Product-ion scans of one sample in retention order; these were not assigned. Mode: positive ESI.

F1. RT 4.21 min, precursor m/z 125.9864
79.0486 (10), 81.0657 (8), 82.0566 (10), 84.0439 (8), 84.9593 (100), 97.0261 (12), 102.9720 (8), 108.0242 (9), 120.9772 (8), 124.0874 (10)

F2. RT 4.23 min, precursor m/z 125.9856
84.9597 (100), 97.0601 (9), 102.9711 (13), 108.0424 (6), 118.9685 (7)

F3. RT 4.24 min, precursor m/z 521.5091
164.0340 (14), 223.0968 (14), 229.9195 (17), 337.1053 (37), 345.2084 (17), 395.4861 (62), 451.4896 (100), 454.9357 (20), 498.4881 (40), 507.4954 (65)

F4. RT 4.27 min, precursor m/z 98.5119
81.0421 (16), 87.0041 (100), 88.0241 (9), 96.0098 (60), 97.0066 (25)

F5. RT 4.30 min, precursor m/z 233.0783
105.0340 (30), 117.9707 (9), 117.9991 (12), 132.8931 (9), 141.0185 (9), 185.9586 (9), 187.0277 (11), 209.0636 (14), 223.0449 (9), 233.0807 (100)

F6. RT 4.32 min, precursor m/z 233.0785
139.0079 (11), 145.0303 (10), 151.9759 (9), 171.0262 (17), 186.0777 (10), 197.0117 (19), 215.0207 (10), 229.9552 (9), 231.0688 (9), 233.0757 (100)

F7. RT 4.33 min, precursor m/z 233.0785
119.0505 (17), 147.0069 (7), 154.9338 (11), 157.0826 (7), 158.9242 (8), 167.0757 (7), 181.0337 (7), 186.1041 (9), 215.0317 (11), 233.0807 (100)

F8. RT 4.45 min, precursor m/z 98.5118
78.9984 (29), 85.0254 (25), 86.9893 (22), 87.0030 (72), 87.8884 (9), 94.0273 (27), 96.0092 (100), 96.9659 (9)

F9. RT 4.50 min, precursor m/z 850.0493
228.9089 (18), 232.9208 (11), 245.9419 (13), 247.9316 (11), 248.9176 (10), 299.9319 (10), 437.1903 (11), 675.9827 (25), 704.2179 (11), 807.9990 (100)

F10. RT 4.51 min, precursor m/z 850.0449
236.9653 (11), 337.9636 (7), 337.9972 (7), 437.1974 (10), 512.9178 (8), 675.9804 (17), 808.0032 (100), 809.0142 (20), 809.0693 (8), 850.0427 (24)

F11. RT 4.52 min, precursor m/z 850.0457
183.9665 (11), 212.9197 (14), 216.9547 (11), 227.9212 (12), 245.9375 (16), 322.1877 (13), 402.6995 (10), 675.9833 (15), 808.0057 (100), 809.0057 (19)

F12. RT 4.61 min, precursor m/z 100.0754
79.0177 (6), 88.0010 (6), 88.0222 (6), 89.9927 (6), 90.9470 (5), 94.0253 (8), 97.0100 (14), 97.0286 (10), 100.0756 (100)

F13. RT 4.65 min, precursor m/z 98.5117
77.9985 (27), 85.0233 (43), 87.0041 (100), 88.0039 (32), 96.0107 (100)

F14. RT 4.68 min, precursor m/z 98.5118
82.0295 (20), 87.0018 (100), 88.0045 (17), 90.9464 (8), 96.0094 (30), 96.0347 (22)

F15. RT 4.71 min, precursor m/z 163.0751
101.0167 (18), 105.0346 (100), 127.0357 (25), 127.0485 (23), 145.0147 (15), 145.0986 (16), 147.1166 (20), 149.0128 (19), 149.0665 (15), 163.0737 (74)

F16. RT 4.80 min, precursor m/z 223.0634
105.0283 (35), 118.9993 (23), 128.9829 (20), 174.9873 (25), 188.9567 (24), 191.0038 (25), 200.9765 (27), 207.0330 (55), 209.0110 (29), 223.0639 (100)

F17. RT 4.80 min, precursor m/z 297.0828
95.0872 (65), 129.0817 (75), 154.0190 (76), 208.0302 (62), 223.9936 (73), 225.0432 (100), 247.0915 (60), 267.9987 (60), 279.2273 (90), 279.2485 (65)

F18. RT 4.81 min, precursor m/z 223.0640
109.0214 (34), 123.0306 (34), 140.0734 (34), 164.9829 (48), 176.1458 (42), 182.9671 (44), 207.0334 (98), 209.0099 (100), 210.0088 (52), 223.0627 (88)

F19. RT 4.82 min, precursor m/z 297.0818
75.0235 (38), 81.0710 (51), 115.0061 (36), 198.0178 (48), 235.1667 (38), 267.0049 (97), 267.9977 (41), 281.0556 (100), 282.0319 (41), 283.0282 (50)

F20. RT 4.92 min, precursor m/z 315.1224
105.0325 (17), 139.0056 (2), 149.0593 (100), 150.0627 (14), 161.9633 (2), 207.0357 (2), 209.0835 (2), 223.0686 (3), 257.0739 (2)

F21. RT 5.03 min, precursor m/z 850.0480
154.9995 (12), 212.9150 (11), 227.9277 (18), 246.9226 (9), 431.9504 (8), 451.9554 (8), 655.9775 (9), 675.9838 (25), 807.9969 (100), 808.9997 (16)

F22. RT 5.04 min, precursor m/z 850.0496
236.9587 (8), 248.9219 (8), 317.9397 (7), 471.9586 (10), 563.9752 (7), 635.9705 (6), 675.9907 (14), 807.9980 (100), 809.0217 (14), 850.0474 (10)

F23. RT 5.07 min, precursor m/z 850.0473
226.9576 (7), 227.9269 (9), 245.9358 (8), 246.9208 (12), 583.9745 (7), 628.6755 (7), 695.9713 (7), 808.0004 (100), 809.0014 (12), 850.0499 (13)

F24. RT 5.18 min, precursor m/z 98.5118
77.0008 (23), 80.9739 (18), 85.0759 (6), 85.9936 (13), 87.0041 (100), 88.0041 (24), 88.0201 (16), 96.0063 (56), 96.9932 (18)

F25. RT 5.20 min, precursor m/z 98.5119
76.0110 (58), 82.9941 (47), 85.0211 (49), 87.0055 (100), 88.0211 (53), 94.0311 (47), 96.0104 (79)

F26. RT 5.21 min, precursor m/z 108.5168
77.9988 (24), 82.9953 (10), 87.0033 (100), 88.0072 (8), 96.0094 (27), 96.0339 (10), 105.0145 (8)

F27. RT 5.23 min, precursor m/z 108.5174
77.9981 (16), 82.9951 (31), 86.9234 (12), 87.0033 (100), 87.0975 (9), 96.0091 (77)

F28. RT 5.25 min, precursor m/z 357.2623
105.0312 (29), 163.0726 (22), 209.0830 (8), 247.0878 (8), 278.9612 (7), 283.1378 (7), 286.1784 (8), 326.9510 (7), 355.2789 (13), 357.2635 (100)

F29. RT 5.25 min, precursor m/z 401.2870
87.0528 (6), 99.0454 (7), 105.0328 (11), 190.0171 (6), 201.0587 (5), 211.0631 (5), 234.9315 (5), 305.1079 (7), 371.0922 (7), 401.2872 (100)

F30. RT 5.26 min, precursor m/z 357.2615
160.9946 (12), 163.0781 (44), 205.9032 (9), 237.2798 (9), 245.0726 (10), 249.2308 (9), 255.0608 (11), 321.0331 (8), 355.2712 (12), 357.2643 (100)

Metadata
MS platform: maXis
Run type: blank
Title: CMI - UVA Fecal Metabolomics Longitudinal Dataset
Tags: CMI, GNPS, Fecal, Metabolomics
